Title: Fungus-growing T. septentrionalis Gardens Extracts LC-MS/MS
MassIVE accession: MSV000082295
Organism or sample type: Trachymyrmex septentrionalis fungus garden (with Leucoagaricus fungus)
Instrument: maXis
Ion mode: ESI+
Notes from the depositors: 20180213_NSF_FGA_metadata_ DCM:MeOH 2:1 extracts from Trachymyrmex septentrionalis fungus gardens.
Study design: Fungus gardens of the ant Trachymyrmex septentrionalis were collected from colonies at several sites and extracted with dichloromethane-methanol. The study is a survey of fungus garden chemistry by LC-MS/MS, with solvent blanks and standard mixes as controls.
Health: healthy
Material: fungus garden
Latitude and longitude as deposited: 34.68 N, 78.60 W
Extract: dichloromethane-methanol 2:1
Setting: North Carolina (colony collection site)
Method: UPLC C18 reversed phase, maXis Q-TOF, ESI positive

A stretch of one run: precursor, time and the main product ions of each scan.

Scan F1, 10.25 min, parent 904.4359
peak_list <- data.frame(mz = c(157.1182, 170.9329, 170.9699, 172.9630, 174.0836, 180.8759, 181.0433, 186.9445, 193.1247, 194.9137, 213.0195, 214.0212, 217.1031, 221.1350, 234.9561, 249.1063, 250.9340, 263.0697, 266.9109, 297.1024, 298.1134, 300.0594, 339.1293, 340.9281, 351.0059, 364.1712, 366.8958, 425.0501, 551.2512, 561.3972, 562.3557, 632.9204, 682.6428, 690.4805, 690.9996, 774.9991),
  intensity = c(8, 14, 100, 17, 8, 11, 56, 19, 9, 14, 30, 9, 14, 11, 10, 9, 9, 9, 17, 10, 8, 12, 11, 17, 16, 10, 11, 8, 9, 8, 8, 9, 8, 8, 12, 9))

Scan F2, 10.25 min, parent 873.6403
peak_list <- data.frame(mz = c(118.9701, 154.9942, 161.1266, 173.0831, 181.0440, 228.1570, 250.9810, 257.0743, 263.1689, 283.2397, 291.0722, 309.2733, 315.1697, 340.9382, 353.2238, 363.1549, 430.1368, 465.3481, 539.3295, 553.4207, 623.8259, 646.3407, 662.4599, 691.4677, 703.5734, 707.5003, 711.4017, 719.7807, 745.4446, 822.2385, 869.6023, 870.0002, 870.1128, 871.5497, 871.6351, 873.6361),
  intensity = c(5, 3, 3, 4, 4, 2, 2, 2, 2, 3, 2, 6, 3, 2, 2, 2, 3, 3, 3, 3, 2, 4, 3, 2, 4, 3, 3, 5, 2, 2, 4, 2, 3, 8, 12, 100))

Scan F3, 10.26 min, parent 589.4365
peak_list <- data.frame(mz = c(98.9779, 133.9707, 177.1611, 187.1410, 215.1483, 229.1298, 243.2064, 253.0258, 257.2234, 308.1772, 309.1161, 310.1358, 311.1266, 322.2480, 331.1264, 339.2730, 350.1500, 365.9527, 391.0153, 397.3341, 407.7556, 433.2908, 449.2764, 449.3190, 450.2593, 450.2892, 507.3409, 541.0822, 557.9825, 565.9845, 586.3686, 586.5644, 587.3807, 587.4885, 587.5583, 589.4331),
  intensity = c(10, 9, 7, 8, 12, 10, 8, 14, 9, 8, 17, 10, 7, 7, 8, 7, 7, 4, 6, 5, 5, 6, 48, 14, 10, 10, 8, 5, 5, 4, 7, 6, 6, 10, 11, 100))

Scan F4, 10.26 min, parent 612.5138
peak_list <- data.frame(mz = c(97.0640, 165.1402, 171.0464, 175.0184, 176.0534, 181.0660, 193.0322, 231.0766, 232.0861, 237.2185, 249.0778, 259.0821, 280.2742, 281.0526, 287.1333, 287.8524, 289.1472, 296.2451, 310.2943, 327.3189, 328.2186, 344.1214, 355.0751, 356.2050, 375.2401, 398.2954, 402.9842, 418.9467, 432.2131, 446.1999, 483.3786, 503.3970, 542.4465, 567.4197, 588.3883, 609.4558),
  intensity = c(12, 11, 6, 41, 6, 9, 11, 100, 11, 6, 11, 11, 11, 8, 28, 8, 8, 7, 7, 10, 7, 6, 6, 6, 14, 6, 7, 7, 7, 7, 10, 7, 9, 10, 9, 18))

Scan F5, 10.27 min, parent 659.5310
peak_list <- data.frame(mz = c(138.0892, 139.0926, 151.0773, 155.0724, 165.0918, 171.1195, 221.1497, 237.0903, 245.1149, 246.0982, 255.1640, 262.1461, 281.1793, 288.2084, 339.1478, 367.2217, 377.2896, 389.1952, 390.3801, 418.1990, 446.2667, 475.2066, 477.3282, 486.3103, 488.2497, 491.1772, 493.1767, 493.3068, 534.3556, 549.2234, 628.4780, 653.2373, 654.4637, 657.3862, 657.4999, 659.5233),
  intensity = c(10, 11, 10, 12, 44, 14, 12, 14, 14, 12, 11, 13, 20, 12, 11, 13, 15, 11, 11, 10, 21, 10, 11, 10, 12, 29, 10, 11, 11, 10, 12, 12, 18, 36, 26, 100))

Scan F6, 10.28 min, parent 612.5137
peak_list <- data.frame(mz = c(137.0433, 163.0303, 172.0414, 175.0167, 229.0328, 231.0299, 231.0791, 232.0846, 234.1437, 239.0885, 249.0785, 266.1525, 281.0498, 285.0076, 287.1403, 296.1235, 300.0615, 305.1510, 331.9431, 340.1483, 342.1172, 371.2303, 394.1909, 395.3470, 401.2339, 427.2967, 442.4364, 467.9877, 485.1532, 489.9776, 513.3503, 547.2102, 558.0053, 567.4568, 609.4335, 610.5497),
  intensity = c(9, 7, 8, 59, 11, 10, 100, 23, 4, 8, 10, 9, 5, 7, 19, 5, 6, 9, 4, 7, 4, 11, 7, 7, 7, 8, 6, 9, 7, 6, 8, 5, 10, 6, 16, 4))

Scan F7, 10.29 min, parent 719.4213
peak_list <- data.frame(mz = c(137.0674, 149.0951, 174.1063, 179.1417, 180.9891, 188.0878, 190.0185, 195.0004, 208.1082, 210.0673, 252.1092, 278.1339, 289.2277, 300.1627, 321.2785, 339.0429, 344.0874, 357.8817, 362.3544, 415.3185, 439.2182, 471.3746, 476.3765, 489.9481, 492.1019, 494.9550, 506.2751, 554.4839, 651.4343, 667.3445, 716.1276, 716.4922, 716.7693, 716.8273, 717.4087, 719.4147),
  intensity = c(7, 5, 5, 4, 5, 4, 6, 5, 5, 5, 5, 7, 5, 5, 4, 6, 5, 5, 4, 5, 5, 4, 5, 5, 4, 6, 4, 4, 6, 5, 6, 8, 5, 5, 4, 100))

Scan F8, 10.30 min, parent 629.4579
peak_list <- data.frame(mz = c(117.9584, 190.0369, 193.8205, 247.2395, 316.1269, 329.1295, 348.2870, 360.1544, 365.3900, 377.2083, 385.2358, 394.2024, 423.1333, 441.2506, 447.2190, 449.2779, 450.2968, 485.3437, 504.4069, 508.3731, 509.2125, 515.3398, 525.9651, 561.3050, 562.3210, 568.9700, 586.6658, 589.4475, 590.7727, 626.4140, 626.5088, 626.6075, 627.4085, 629.4576),
  intensity = c(2, 4, 2, 3, 5, 3, 4, 2, 3, 3, 2, 5, 4, 3, 4, 14, 3, 4, 2, 4, 2, 4, 3, 6, 5, 4, 2, 6, 2, 3, 5, 2, 4, 100))

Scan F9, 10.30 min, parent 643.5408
peak_list <- data.frame(mz = c(113.0608, 115.0238, 117.9406, 124.0862, 129.0542, 135.1156, 138.0852, 145.1035, 151.1456, 167.9891, 175.0697, 184.1094, 206.0472, 259.0959, 265.1735, 283.0771, 311.0895, 311.1382, 328.2435, 331.2465, 352.2751, 362.3510, 413.3052, 417.1055, 436.3054, 447.2936, 449.1680, 450.1647, 476.2741, 489.1668, 528.4028, 539.8472, 601.4216, 640.4106, 641.9188, 643.5403),
  intensity = c(22, 20, 14, 19, 15, 14, 15, 29, 13, 22, 16, 14, 17, 17, 14, 22, 17, 18, 22, 19, 13, 14, 22, 20, 18, 13, 14, 18, 13, 19, 15, 20, 13, 22, 19, 100))

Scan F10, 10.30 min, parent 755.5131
peak_list <- data.frame(mz = c(97.0741, 178.1700, 184.0730, 193.1304, 195.0061, 209.0435, 211.1361, 219.2161, 240.1841, 283.2647, 308.1975, 328.0851, 349.2269, 431.1325, 434.1175, 461.1834, 493.3241, 503.1650, 520.2585, 555.2996, 570.3904, 571.2837, 572.2922, 655.3735, 697.3857, 697.4354, 698.4433, 699.4368, 710.1595, 723.1014, 735.0593, 751.5121, 752.4855, 752.6105, 753.5116, 755.5222),
  intensity = c(8, 11, 14, 11, 12, 11, 20, 10, 9, 10, 9, 9, 9, 9, 8, 11, 13, 10, 15, 12, 10, 21, 10, 10, 19, 15, 24, 9, 17, 8, 20, 20, 9, 15, 10, 100))

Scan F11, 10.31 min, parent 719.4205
peak_list <- data.frame(mz = c(109.1041, 116.0686, 141.0720, 142.9484, 155.0033, 177.1659, 198.0986, 203.1596, 213.1174, 219.1721, 273.1023, 279.1687, 325.2718, 327.0841, 327.2251, 360.2549, 389.1916, 408.2513, 431.1535, 453.2064, 495.2555, 551.3257, 553.4586, 594.3851, 595.3936, 607.3917, 622.8394, 635.4036, 651.4474, 685.4417, 716.1021, 716.1443, 716.4488, 717.1221, 717.5097, 719.4150),
  intensity = c(5, 4, 3, 3, 3, 4, 3, 3, 4, 4, 6, 5, 3, 3, 3, 3, 4, 4, 3, 4, 4, 4, 3, 4, 4, 7, 3, 4, 5, 3, 3, 4, 5, 3, 4, 100))

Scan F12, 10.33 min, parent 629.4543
peak_list <- data.frame(mz = c(147.1115, 162.9708, 173.1298, 207.1469, 215.1716, 234.1054, 252.2147, 277.1753, 305.2287, 309.1205, 317.2151, 351.3002, 353.2844, 356.2974, 373.2860, 389.1404, 426.2803, 428.3305, 429.0995, 449.2774, 466.3875, 467.8254, 482.2473, 559.4367, 559.5012, 561.3012, 565.3247, 586.4918, 617.6511, 626.4533, 627.3307, 627.3714, 627.4403, 627.4944, 627.5461, 629.4536),
  intensity = c(4, 3, 3, 2, 3, 2, 2, 3, 3, 4, 2, 2, 2, 2, 2, 2, 2, 2, 2, 6, 2, 3, 1, 1, 2, 1, 1, 2, 2, 2, 1, 3, 2, 2, 3, 100))

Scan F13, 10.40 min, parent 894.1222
peak_list <- data.frame(mz = c(201.1671, 215.1609, 231.1779, 233.1156, 257.0186, 355.0744, 371.2435, 409.1439, 426.1864, 429.2782, 449.2741, 450.2105, 489.3252, 505.3863, 508.0594, 588.4419, 656.3925, 665.3953, 719.4719, 772.9446, 777.6253, 835.6154, 836.3263, 850.3744, 855.4796, 871.5693, 874.2376, 890.6354, 891.5056, 891.5615, 891.6345, 891.6768, 894.1164),
  intensity = c(3, 3, 4, 5, 3, 3, 5, 3, 2, 4, 3, 3, 6, 3, 4, 3, 4, 3, 3, 3, 4, 2, 3, 2, 2, 3, 3, 4, 5, 7, 2, 3, 100))

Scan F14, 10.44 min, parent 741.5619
peak_list <- data.frame(mz = c(167.9978, 195.0065, 203.0911, 208.1327, 255.0839, 259.2418, 353.0841, 397.3772, 439.0206, 453.2267, 463.8205, 471.2641, 479.2597, 504.3184, 557.3467, 593.3459, 594.3948, 595.3584, 631.4233, 650.8936, 685.4294, 697.1639, 697.4167, 697.4498, 697.4885, 698.4429, 698.5826, 738.4968, 738.7685, 738.8239, 738.8683, 739.0637, 739.1644, 739.5074, 739.6404, 741.5718),
  intensity = c(15, 5, 6, 6, 5, 6, 5, 6, 8, 12, 7, 6, 5, 6, 6, 7, 8, 9, 8, 9, 6, 6, 11, 13, 7, 19, 7, 6, 9, 6, 11, 5, 19, 17, 10, 100))

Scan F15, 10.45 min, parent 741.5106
peak_list <- data.frame(mz = c(173.1296, 194.9932, 206.1633, 245.1142, 261.2523, 327.0850, 335.2265, 336.3111, 351.1136, 368.3596, 397.0902, 405.2152, 432.1566, 453.2325, 459.2452, 479.2192, 493.2365, 516.3318, 584.3208, 591.3691, 602.2712, 619.3798, 619.5102, 626.4376, 633.4188, 642.4030, 687.4416, 697.4313, 698.4479, 704.6362, 710.0304, 739.0989, 739.2014, 739.4121, 739.4922, 741.5041),
  intensity = c(3, 5, 5, 3, 3, 5, 4, 6, 5, 4, 4, 4, 3, 4, 3, 5, 4, 5, 4, 3, 3, 4, 4, 4, 3, 4, 5, 12, 10, 3, 6, 5, 5, 8, 9, 100))

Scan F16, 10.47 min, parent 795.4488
peak_list <- data.frame(mz = c(101.0670, 198.9809, 231.0394, 232.1124, 362.2628, 396.7400, 455.0633, 499.2916, 512.4017, 537.1573, 561.3038, 582.3339, 584.3908, 594.4032, 607.3699, 611.3783, 628.4053, 645.7807, 691.5062, 707.3954, 719.5368, 733.4825, 733.5328, 749.5010, 750.3264, 752.4043, 754.4449, 755.5096, 756.5164, 763.5494, 774.4588, 780.0371, 791.5795, 793.5099, 793.5699, 795.4491),
  intensity = c(6, 4, 3, 3, 4, 4, 4, 3, 3, 2, 2, 3, 2, 3, 3, 2, 2, 3, 4, 3, 4, 3, 4, 3, 2, 4, 3, 3, 3, 3, 3, 2, 3, 6, 4, 100))

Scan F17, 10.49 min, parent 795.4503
peak_list <- data.frame(mz = c(127.0567, 194.9859, 195.0044, 199.1239, 201.1670, 208.1136, 213.9180, 229.1049, 267.1380, 276.0811, 279.1977, 319.1638, 327.0738, 406.2890, 440.2114, 467.2224, 468.3414, 509.0089, 603.3636, 625.3992, 628.4739, 671.4203, 733.5221, 734.5521, 738.8239, 755.4827, 756.5118, 776.5557, 776.8092, 792.5336, 793.1279, 793.3970, 793.4318, 793.4714, 793.5325, 795.4526),
  intensity = c(4, 2, 2, 2, 3, 3, 2, 2, 3, 3, 2, 2, 2, 2, 2, 2, 2, 3, 3, 3, 2, 2, 2, 3, 2, 2, 3, 2, 3, 3, 3, 3, 3, 4, 3, 100))

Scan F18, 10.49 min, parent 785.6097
peak_list <- data.frame(mz = c(113.0978, 123.1210, 124.0858, 137.1305, 149.1337, 184.0512, 187.0878, 188.0767, 190.1615, 195.0024, 209.0087, 219.1820, 223.0557, 225.0958, 233.2289, 236.1474, 331.1082, 373.1466, 380.3083, 439.1877, 457.2577, 478.4407, 513.2574, 547.9968, 552.2139, 622.3082, 681.3969, 686.8553, 718.4014, 719.4177, 743.4125, 761.1449, 764.5717, 773.4828, 783.5244, 784.0979),
  intensity = c(48, 52, 82, 61, 45, 52, 100, 66, 65, 62, 57, 60, 59, 55, 58, 66, 47, 59, 56, 67, 53, 49, 56, 55, 44, 45, 56, 44, 55, 70, 61, 45, 66, 54, 90, 62))

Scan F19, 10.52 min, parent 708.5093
peak_list <- data.frame(mz = c(95.0831, 160.0624, 208.0901, 277.1945, 287.0365, 296.0624, 307.1926, 315.0468, 327.2274, 417.9947, 439.1755, 439.2228, 440.1962, 446.9968, 495.2642, 523.2949, 551.3285, 552.3352, 577.3370, 590.5140, 607.3000, 607.3846, 607.4928, 608.3895, 608.4362, 630.5309, 649.4291, 663.4495, 664.4404, 665.4574, 687.8137, 705.3949, 706.1243, 706.4984, 706.5522, 706.7782),
  intensity = c(17, 13, 18, 13, 19, 16, 12, 14, 18, 16, 13, 17, 14, 19, 74, 37, 100, 36, 16, 24, 13, 62, 14, 48, 14, 16, 16, 58, 29, 13, 24, 27, 39, 24, 22, 16))

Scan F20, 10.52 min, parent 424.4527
peak_list <- data.frame(mz = c(115.9639, 117.9593, 128.9878, 130.1531, 189.0096, 213.0397, 245.0609, 248.9590, 365.1888, 368.3868, 380.9970, 393.2197, 394.4357, 404.0147, 408.2884, 422.0250, 424.4495),
  intensity = c(13, 8, 12, 10, 6, 14, 10, 11, 8, 28, 12, 8, 4, 7, 12, 5, 100))

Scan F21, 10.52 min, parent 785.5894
peak_list <- data.frame(mz = c(121.0976, 124.0879, 149.1307, 176.9935, 184.0712, 203.1653, 217.1902, 227.1094, 231.0862, 295.2969, 299.1456, 327.1628, 403.2508, 418.2694, 421.1169, 437.2128, 443.1771, 453.1442, 506.0524, 543.2492, 550.4811, 635.3292, 720.4122, 721.5850, 725.4613, 726.5977, 739.4360, 745.0317, 764.8183, 766.6562, 781.4678, 781.8012, 782.3607, 783.5495, 783.7302, 785.5865),
  intensity = c(7, 6, 6, 6, 11, 7, 5, 5, 5, 5, 5, 5, 5, 5, 10, 7, 5, 6, 5, 7, 5, 5, 5, 5, 6, 7, 5, 7, 6, 5, 6, 7, 5, 12, 7, 100))

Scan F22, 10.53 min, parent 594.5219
peak_list <- data.frame(mz = c(156.9634, 213.0374, 215.0402, 241.1826, 258.2371, 261.1208, 271.1125, 273.1948, 296.2922, 309.3239, 310.3131, 323.1634, 334.9942, 347.0348, 376.3254, 377.3250, 401.2812, 415.3127, 416.3067, 417.3111, 424.2769, 436.9527, 521.3589, 547.2949, 549.5007, 550.4230, 551.5057, 554.4077, 555.4071, 555.4512, 555.7885, 555.8720, 556.4645, 591.3653, 591.4473, 594.5209),
  intensity = c(15, 16, 16, 18, 19, 11, 8, 11, 12, 13, 12, 10, 14, 9, 18, 15, 8, 8, 10, 13, 7, 9, 8, 8, 15, 15, 8, 10, 12, 60, 8, 7, 19, 10, 11, 100))

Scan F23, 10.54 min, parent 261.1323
peak_list <- data.frame(mz = c(116.9754, 135.0807, 149.1103, 154.9759, 183.0906, 185.0427, 193.8679, 216.1754, 217.1474, 220.8656, 230.8787, 261.1327),
  intensity = c(12, 10, 12, 8, 14, 9, 9, 7, 4, 11, 10, 100))

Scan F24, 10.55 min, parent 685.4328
peak_list <- data.frame(mz = c(115.9660, 145.0883, 159.0397, 243.0723, 253.1228, 272.1798, 305.0804, 315.2433, 341.1366, 342.2268, 345.2446, 371.2431, 371.3258, 391.2850, 416.8029, 417.0320, 438.2053, 465.2810, 492.1978, 497.3351, 505.1718, 516.1909, 517.2470, 519.3103, 555.4159, 555.4465, 568.4588, 608.3826, 619.4854, 621.4324, 634.5565, 651.4407, 681.2488, 682.7416, 683.2918, 685.4358),
  intensity = c(10, 11, 9, 13, 16, 14, 11, 10, 7, 10, 9, 14, 11, 12, 8, 8, 8, 11, 9, 7, 18, 11, 10, 9, 9, 10, 8, 9, 8, 8, 11, 8, 13, 14, 21, 100))

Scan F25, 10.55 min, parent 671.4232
peak_list <- data.frame(mz = c(151.9845, 163.0304, 183.0667, 191.0259, 199.1013, 215.0818, 230.1904, 276.9939, 286.2382, 333.1082, 398.3132, 455.1909, 458.8258, 501.3021, 527.2886, 539.4981, 547.2888, 557.5068, 561.4117, 575.5087, 602.0377, 627.5571, 634.4698, 652.4401, 667.7690, 668.1216, 668.4695, 669.3731, 669.4292, 669.4966, 671.4221),
  intensity = c(7, 8, 5, 6, 7, 9, 5, 6, 7, 8, 5, 6, 8, 8, 6, 8, 7, 7, 6, 9, 4, 4, 5, 7, 6, 16, 7, 5, 21, 6, 100))

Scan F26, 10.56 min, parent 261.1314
peak_list <- data.frame(mz = c(107.9711, 112.9609, 133.9652, 151.0376, 151.9583, 174.8627, 176.0738, 184.1043, 204.0812, 215.8972, 227.1260),
  intensity = c(48, 69, 51, 81, 84, 56, 75, 100, 48, 28, 60))

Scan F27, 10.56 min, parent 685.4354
peak_list <- data.frame(mz = c(111.0917, 139.0797, 184.8895, 191.1783, 207.9875, 219.0462, 255.1547, 275.0675, 293.2442, 331.2133, 385.2432, 386.2211, 419.1717, 426.2913, 454.2116, 475.1039, 486.3205, 487.9865, 501.1510, 547.4687, 580.3647, 602.0126, 612.9150, 614.4987, 615.4999, 671.4681, 682.6205, 683.3978, 683.4560, 683.6067, 685.4425),
  intensity = c(9, 11, 11, 9, 8, 7, 10, 7, 9, 8, 11, 6, 9, 6, 8, 7, 6, 9, 6, 8, 7, 10, 9, 6, 6, 11, 7, 8, 10, 9, 100))

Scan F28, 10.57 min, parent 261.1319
peak_list <- data.frame(mz = c(216.1127, 244.1265, 261.1301),
  intensity = c(11, 5, 100))

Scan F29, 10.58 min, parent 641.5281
peak_list <- data.frame(mz = c(99.0433, 195.0302, 236.9099, 239.1543, 245.1139, 259.2039, 264.1409, 272.1026, 277.1771, 299.1633, 312.0508, 323.1324, 351.0306, 406.1228, 421.0354, 428.2416, 444.7281, 503.4888, 512.4490, 519.2669, 533.2764, 558.2476, 576.3349, 583.2732, 588.4590, 599.3939, 600.4335, 601.4855, 639.0825, 639.2559, 639.4348, 639.5220, 639.6243, 641.5269),
  intensity = c(9, 5, 5, 7, 7, 5, 6, 7, 5, 6, 3, 6, 5, 4, 6, 9, 3, 4, 4, 5, 5, 4, 4, 9, 3, 3, 4, 8, 6, 4, 29, 4, 4, 100))

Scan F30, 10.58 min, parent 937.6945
peak_list <- data.frame(mz = c(157.1222, 238.1621, 308.2704, 314.1394, 398.1930, 455.4171, 508.9238, 547.5198, 565.3491, 613.0732, 685.5290, 742.9861, 771.6093, 792.9067, 829.9785, 852.9186, 872.5582, 873.0951, 873.9869, 874.5937, 897.0269, 934.1608, 935.0298, 935.0922, 935.5854, 937.6914),
  intensity = c(20, 16, 13, 10, 9, 8, 10, 11, 12, 7, 7, 7, 6, 9, 13, 7, 8, 6, 9, 5, 8, 11, 11, 15, 5, 100))
